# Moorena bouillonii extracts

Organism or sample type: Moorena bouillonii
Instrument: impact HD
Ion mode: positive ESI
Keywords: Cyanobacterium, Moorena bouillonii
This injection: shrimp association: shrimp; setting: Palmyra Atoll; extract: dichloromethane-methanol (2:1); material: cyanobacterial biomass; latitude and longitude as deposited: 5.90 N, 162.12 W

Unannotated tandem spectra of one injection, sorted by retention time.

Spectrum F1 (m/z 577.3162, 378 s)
strong (>30%): 577.316 535.268
medium (5-30%): 536.271 507.273 537.275
weak (<5%): 435.248 508.277 534.259 447.213 549.320 461.228 506.230 550.324

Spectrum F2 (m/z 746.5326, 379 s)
strong (>30%): 746.531
medium (5-30%): 495.289 311.247 262.127 362.185 492.328 210.132 616.392 577.315 489.288
weak (<5%): 619.428 337.189 744.740 617.398 312.252 493.327 591.395 578.322 263.131 392.268 464.291 620.433 156.113 490.290 618.393 232.116 363.191 313.253

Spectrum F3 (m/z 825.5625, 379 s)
strong (>30%): 825.565
medium (5-30%): 210.132 383.284
weak (<5%): 156.115 100.083 182.134 823.549 822.523 405.268 384.286 654.437 211.137 599.297 600.304 183.139 227.134 522.383 302.234 277.236 311.248 396.263 427.275 295.219 444.278 135.055 343.227

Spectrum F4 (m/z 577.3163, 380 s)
strong (>30%): 577.316 535.268
medium (5-30%): 536.272 507.272
weak (<5%): 537.274 435.249 508.275 447.213 534.260 549.321 461.231 506.229 517.256 462.232

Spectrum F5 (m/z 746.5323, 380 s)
strong (>30%): 746.532
medium (5-30%): 577.315 262.127 492.324 362.186 495.289 616.393 619.428 311.248 210.131 578.319 489.290 522.354
weak (<5%): 744.735 464.296 392.270 617.395 493.328 337.188 263.133 156.116 363.188 591.397 211.134 535.272 523.357 490.295 465.292

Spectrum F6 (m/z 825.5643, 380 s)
strong (>30%): 825.564
medium (5-30%): 210.132 383.283
weak (<5%): 182.133 156.115 100.084 823.549 822.518 211.132 654.430 384.287 405.273 522.378 599.300 655.443 443.273 395.254 445.288 747.025 121.037 385.303 121.076 196.116 183.136 193.102 327.221

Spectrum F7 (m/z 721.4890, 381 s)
strong (>30%): 721.487 210.131
medium (5-30%): 495.290 467.259 264.144 482.363 211.135 500.369 496.292
weak (<5%): 246.134 424.296 468.260 718.652 100.082 156.118 226.200 311.249 718.505 719.649 501.375

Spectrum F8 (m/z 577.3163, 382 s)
strong (>30%): 577.316 535.268
medium (5-30%): 536.271 507.272
weak (<5%): 537.274 447.213 508.276 435.251 534.261 549.320 461.230 517.257 462.233 506.229

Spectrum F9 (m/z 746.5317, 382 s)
strong (>30%): 746.531
medium (5-30%): 262.127 577.316 492.324 522.353 362.186 616.395 210.131
weak (<5%): 489.290 744.737 337.186 619.427 578.318 464.296 617.396 392.269 493.333 523.353 591.397 311.244 263.134 592.402 237.130 156.115 363.187 490.295 495.288 620.431

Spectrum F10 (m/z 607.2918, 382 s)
strong (>30%): 503.242 607.289 504.244 565.244
medium (5-30%): 312.169 521.253 566.247 84.996 185.061 156.114 210.131 563.303 100.083 505.248 157.063 522.261
weak (<5%): 537.246 477.258 564.302 284.171 604.582 567.238 491.207 523.261 493.258 575.297

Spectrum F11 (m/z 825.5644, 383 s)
strong (>30%): 825.564
medium (5-30%): 210.132 383.282
weak (<5%): 182.133 156.114 211.135 100.083 405.267 823.546 823.459 443.269 822.522 599.293 384.285 823.739 123.088 101.080 299.147

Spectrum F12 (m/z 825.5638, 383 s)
strong (>30%): 825.563
medium (5-30%): 210.131 383.283
weak (<5%): 182.133 156.116 405.268 100.083 384.285 211.131 823.546 183.135 443.275 228.143 599.292

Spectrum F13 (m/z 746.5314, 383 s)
strong (>30%): 746.531
medium (5-30%): 577.317 210.130 262.128 492.326 362.187 522.349 578.321 616.390 744.737 489.291
weak (<5%): 464.299 337.190 619.426 363.192 232.114 523.359 156.115 392.265 493.330 591.399 743.528 490.291 263.126 617.398 592.396 535.270 495.296

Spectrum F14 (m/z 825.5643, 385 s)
strong (>30%): 825.564
medium (5-30%): 210.131 383.284
weak (<5%): 182.134 156.116 211.134 405.269 823.544 100.082 384.284 443.272 485.368 822.544 228.140 227.134 301.240 385.300 526.327 821.531

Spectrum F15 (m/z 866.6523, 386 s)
strong (>30%): 566.403 339.244 567.406
medium (5-30%): 340.247 155.047 100.083 210.131 156.115 239.220 183.046 568.412 341.250 439.300 564.393
weak (<5%): 593.276 863.579 337.230 864.581 301.237 565.392 211.135 312.168 82.981 240.222 237.203 338.236 533.262 184.049

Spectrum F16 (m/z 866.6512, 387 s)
strong (>30%): 566.402 339.243 567.406
medium (5-30%): 155.048 100.083 210.131 340.247 239.221 156.116 183.044 568.414 564.388 864.581 593.272 863.576 82.981 337.229 312.167 211.135
weak (<5%): 565.385 240.226 157.117 569.424 341.260 592.263 533.246 439.300 185.060

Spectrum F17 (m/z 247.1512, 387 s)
strong (>30%): 124.060
medium (5-30%): 148.065 107.033 165.092
weak (<5%): 83.028 125.068

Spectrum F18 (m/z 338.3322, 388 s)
strong (>30%): 256.250 338.331 121.074 257.252 135.093
medium (5-30%): 83.053 97.072 149.109 93.040 303.294 97.034 81.038 109.074 114.063 95.057 125.069 153.105 296.319 88.043 100.047 102.063 69.038 107.057 167.124 85.071 184.149 156.116 251.222

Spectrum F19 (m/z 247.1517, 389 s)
strong (>30%): 124.061
medium (5-30%): 148.064 165.091 107.030
weak (<5%): 125.066 83.027

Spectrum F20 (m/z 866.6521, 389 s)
strong (>30%): 566.405 339.245 210.132 239.222 568.416
medium (5-30%): 567.405 156.116 155.047 340.246 100.083 564.385 183.044 569.426 593.273 337.229 312.167 565.396 341.258 211.134 533.250 185.062 82.982 439.305 863.599
weak (<5%): 123.092 157.119 227.134 594.275

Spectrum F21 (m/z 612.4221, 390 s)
strong (>30%): 312.170 185.061 84.997 100.083 157.063
medium (5-30%): 156.116 313.174 284.172 186.065 210.131
weak (<5%): 103.010 157.119 158.068 314.174 101.087

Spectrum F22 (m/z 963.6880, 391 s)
strong (>30%): 963.683 210.131 532.370 419.283 650.397
medium (5-30%): 652.414 533.372 476.306 420.286 548.365 562.342 651.401 156.115 363.218 653.411 211.135 961.622 549.368 220.151 250.128 262.129 636.425 178.102
weak (<5%): 377.236 616.397 362.187 489.291 634.405

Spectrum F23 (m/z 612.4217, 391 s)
strong (>30%): 312.170 185.061 84.997 100.083 157.063 156.115
medium (5-30%): 313.172 284.172 210.131 186.064 103.011
weak (<5%): 157.119 158.067 101.086 285.176 86.001

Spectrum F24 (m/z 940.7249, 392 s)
strong (>30%): 312.169 227.135 210.131
medium (5-30%): 313.173 100.083 156.116 185.062 640.477 226.128 328.165 227.099 228.139 284.172 622.468 641.477 283.164 211.135
weak (<5%): 315.156 938.637 198.130 314.174 937.619 157.062 301.237 330.181 199.138 84.997 623.470

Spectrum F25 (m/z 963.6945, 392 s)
strong (>30%): 532.370 963.682 419.282 210.131 650.399 652.414 533.372
medium (5-30%): 476.305 548.365 562.345 420.286 651.400 653.418 961.619 576.362 634.403 363.218 220.150 250.127 211.135 178.099 549.361 479.269 636.420 293.183 377.236 563.351 477.311

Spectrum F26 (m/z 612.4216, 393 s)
strong (>30%): 312.169 185.061 100.083 157.063 84.997
medium (5-30%): 156.116 313.172 284.173 103.010
weak (<5%): 186.065 157.119 210.133 158.068 314.174

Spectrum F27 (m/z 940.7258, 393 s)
strong (>30%): 312.170 227.135
medium (5-30%): 210.131 313.173 640.478 226.127 100.083 185.061 156.115 328.164 228.139 227.100 283.165 284.173 641.479
weak (<5%): 157.064 315.156 622.471 330.182 301.237 211.134 198.130 623.473 84.997 199.136 171.068

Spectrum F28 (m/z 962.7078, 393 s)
strong (>30%): 532.370 419.282 650.401 652.416 533.372
medium (5-30%): 210.131 548.365 476.306 562.344 651.402 420.283 653.419 220.150 250.127 477.308 634.403 363.219 636.419 549.366 479.270 333.239 962.701 377.235 563.349 534.376 293.186 576.364 156.116

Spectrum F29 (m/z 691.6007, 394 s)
strong (>30%): 230.159 448.373 688.620 466.384 689.621
medium (5-30%): 212.147 226.200 231.162 449.376 467.387 210.131 156.115
weak (<5%): 156.078 600.530 468.395 227.204 190.884 689.497 688.486 142.101 181.062 311.285 107.057 100.084 416.285

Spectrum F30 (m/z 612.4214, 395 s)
strong (>30%): 312.169 185.060 84.997 100.083 157.063
medium (5-30%): 156.116 313.173 284.173 210.131 186.065
weak (<5%): 103.010 101.086 157.120 314.173 158.067

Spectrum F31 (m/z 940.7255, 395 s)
strong (>30%): 312.169 227.135
medium (5-30%): 313.173 210.131 226.127 100.083 640.477 185.061 156.116 328.166 227.099 315.157 283.166 641.484 228.139 622.467
weak (<5%): 284.173 157.064 330.180 198.130 301.238 171.067 199.138 84.996 314.177

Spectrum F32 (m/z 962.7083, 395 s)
strong (>30%): 532.369 419.281 650.399 652.413 533.373
medium (5-30%): 476.307 548.365 210.131 651.404 562.346 420.284 653.415 549.370 250.128 220.150 634.408 477.308 479.272 636.420 363.218 962.704 333.242 576.360 178.101 605.401 534.374 293.182 211.134

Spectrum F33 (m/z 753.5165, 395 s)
strong (>30%): 753.515 495.289
medium (5-30%): 750.524 496.292 751.525 497.297 210.130 311.247 156.114
weak (<5%): 749.524 498.309 157.117 499.280 84.997 95.059 211.133 100.082 185.023 301.233 608.483 315.249 237.206 312.249 167.045 355.244

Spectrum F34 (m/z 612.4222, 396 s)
strong (>30%): 312.169 185.061 84.997 100.083 157.063
medium (5-30%): 156.115 313.173 284.173
weak (<5%): 210.132 103.010 186.064 314.174 285.176 101.087 158.067 157.119

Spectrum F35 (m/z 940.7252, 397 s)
strong (>30%): 312.169 227.135
medium (5-30%): 313.173 100.083 210.130 226.127 640.478 156.116 185.061 228.139 328.167 315.157 157.063 227.099 284.173
weak (<5%): 283.164 622.467 641.479 84.997 330.181 314.176 171.067 198.128 938.633 199.137 173.061 211.135 301.239

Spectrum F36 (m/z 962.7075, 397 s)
strong (>30%): 532.370 419.282 650.399 652.412 533.371
medium (5-30%): 210.130 476.306 548.368 562.346 420.286 651.401 653.419 220.150 363.215 634.403 250.128 962.698 576.360 549.370 636.421 178.100 563.347 479.268 333.241 406.273 534.379 506.278 377.232

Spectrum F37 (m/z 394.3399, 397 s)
strong (>30%): 394.340
medium (5-30%): 134.071
weak (<5%): 322.243 323.249 135.075 268.168 324.250

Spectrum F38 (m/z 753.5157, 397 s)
strong (>30%): 753.515 495.289
medium (5-30%): 750.524 496.293 311.246 497.303 751.528 210.131
weak (<5%): 156.116 211.136 749.511 499.280 498.295 312.251 473.301 281.198 237.205 243.070 81.039 100.083 313.260 96.998 146.094

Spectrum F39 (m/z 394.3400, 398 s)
strong (>30%): 394.340
medium (5-30%): 134.072
weak (<5%): 323.249 322.242 135.074 324.253 251.155

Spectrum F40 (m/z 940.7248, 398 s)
strong (>30%): 312.169 227.135
medium (5-30%): 210.131 313.172 226.127 640.479 100.083 185.062 156.116 328.164 227.098 937.625 228.140
weak (<5%): 284.171 641.483 938.626 622.471 198.129 199.137 315.158 171.068 157.063 330.179 283.167 314.174 301.236 84.997 211.135

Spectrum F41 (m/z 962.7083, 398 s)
strong (>30%): 532.370 419.282 650.397 652.414 210.132 533.374 476.305
medium (5-30%): 548.364 420.286 562.344 651.401 220.151 250.126 549.369 363.217 377.235 653.415 634.401 563.350 636.414 477.309 479.268 495.267 962.711 632.393 406.276 294.142 576.356

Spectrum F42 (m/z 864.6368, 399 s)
strong (>30%): 210.131
medium (5-30%): 211.134 566.402 339.243 564.387 156.116 846.627 155.047
weak (<5%): 100.083 301.237 337.228 847.628 577.419 567.405 323.188 350.262 565.391 196.078 340.246 183.045 691.495

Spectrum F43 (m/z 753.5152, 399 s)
strong (>30%): 753.515 495.288
medium (5-30%): 750.521 311.247 497.303 496.295 751.529 210.131 156.116
weak (<5%): 749.519 312.250 498.308 84.997 227.138 243.068 577.486 237.206 473.299 95.056 96.997 224.148 211.140 71.053 185.026 183.044 501.353 109.006 475.320

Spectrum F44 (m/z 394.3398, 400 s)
strong (>30%): 394.340
medium (5-30%): 134.072 322.242
weak (<5%): 323.249 135.075 324.255

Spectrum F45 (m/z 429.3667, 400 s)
strong (>30%): 165.069
medium (5-30%): 163.090 177.070 429.366 149.072 191.087 166.072 205.104 175.090 219.119 137.072 139.052 201.109
weak (<5%): 204.097 145.079 233.135 135.055 427.300 173.073 187.093 206.109 159.093 95.056 177.106 151.052 176.060 303.222 192.089

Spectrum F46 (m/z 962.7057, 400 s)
strong (>30%): 532.369 419.281 210.131 650.398 652.410 632.389
medium (5-30%): 476.304 533.372 548.365 420.285 651.401 562.344 633.393 220.150 653.418 211.135 634.404 156.116 293.185 100.083 636.417 377.240 605.397 250.128 333.242 477.306 363.216 563.346

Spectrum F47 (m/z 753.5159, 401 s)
strong (>30%): 753.516 495.289
medium (5-30%): 311.248 750.523 496.293 751.526 497.301 210.131 749.517
weak (<5%): 156.117 312.249 498.310 243.069 100.082 127.013 313.263 109.073 95.056 219.192

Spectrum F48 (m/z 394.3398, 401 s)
strong (>30%): 394.340
medium (5-30%): 134.071 322.243
weak (<5%): 323.248 135.075 324.256 392.278

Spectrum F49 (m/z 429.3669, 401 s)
strong (>30%): 165.069
medium (5-30%): 163.089 177.070 191.087 205.105 429.369 166.073 149.073 219.120 137.071
weak (<5%): 233.138 187.091 177.106 139.050 175.090 189.109 201.110 159.096 289.207 192.090 135.055 215.125 203.125 95.056 303.221 247.154 109.071 151.053

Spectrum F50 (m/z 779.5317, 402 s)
strong (>30%): 779.531 495.289
medium (5-30%): 355.061 496.294 356.063 299.049 359.019 371.092
weak (<5%): 311.246 223.048 210.132 284.998 429.082 357.060 372.095 497.298 156.115 300.047 431.083 341.007 360.021 297.072 225.030 249.202 281.036 301.049 243.067 224.046

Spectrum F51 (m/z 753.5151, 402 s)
strong (>30%): 753.515 495.289 750.523 311.247
medium (5-30%): 751.528 497.303 496.291 210.130 312.251 498.308 156.117 749.523
weak (<5%): 95.056 313.259 301.239 243.074 123.089 211.139 127.012 383.287 473.306 501.351 616.384
